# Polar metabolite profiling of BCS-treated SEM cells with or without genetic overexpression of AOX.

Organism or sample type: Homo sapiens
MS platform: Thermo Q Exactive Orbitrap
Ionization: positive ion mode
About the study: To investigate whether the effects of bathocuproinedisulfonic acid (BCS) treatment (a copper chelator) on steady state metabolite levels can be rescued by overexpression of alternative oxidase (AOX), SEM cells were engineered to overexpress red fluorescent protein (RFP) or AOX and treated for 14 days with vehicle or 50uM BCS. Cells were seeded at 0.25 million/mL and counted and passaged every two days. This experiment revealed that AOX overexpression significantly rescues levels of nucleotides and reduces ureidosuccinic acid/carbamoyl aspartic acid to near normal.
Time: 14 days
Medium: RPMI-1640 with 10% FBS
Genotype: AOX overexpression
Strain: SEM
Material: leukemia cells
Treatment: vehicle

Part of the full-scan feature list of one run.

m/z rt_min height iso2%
242.076 9.63 1.2e5 -
79.043 9.63 1.1e5 -
250.050 9.63 9.3e4 -
570.120 9.63 8.4e4 -
544.173 9.63 6.3e4 -
89.071 9.63 5.4e4 -
538.133 9.66 3.2e5 -
148.012 9.66 3.0e5 -
270.147 9.66 1.7e5 -
353.106 9.66 1.3e5 -
350.070 9.66 1.3e5 -
222.028 9.68 5.1e5 -
516.150 9.68 2.8e5 -
80.972 9.68 1.5e5 -
172.071 9.68 1.1e5 -
239.127 9.68 1.1e5 -
71.072 9.71 2.5e5 -
125.071 9.71 1.3e5 -
272.137 9.71 1.2e5 -
663.449 9.71 1.1e5 -
121.086 9.71 9.8e4 -
460.202 9.71 9.2e4 -
184.003 9.73 4.4e5 -
187.080 9.73 2.3e5 -
168.122 9.73 1.3e5 -
758.211 9.73 1.0e5 -
167.069 9.73 8.6e4 -
425.043 9.73 7.9e4 -
242.126 9.76 5.4e5 -
582.207 9.76 4.0e5 -
104.106 9.76 3.4e5 -
572.183 9.76 1.8e5 -
73.064 9.76 9.9e4 -
92.046 9.78 1.5e5 -
124.039 9.78 1.4e5 -
353.121 9.78 1.3e5 -
91.783 9.78 1.1e5 -
228.231 9.78 1.1e5 -
159.113 9.78 8.6e4 -
369.116 9.81 2.6e5 -
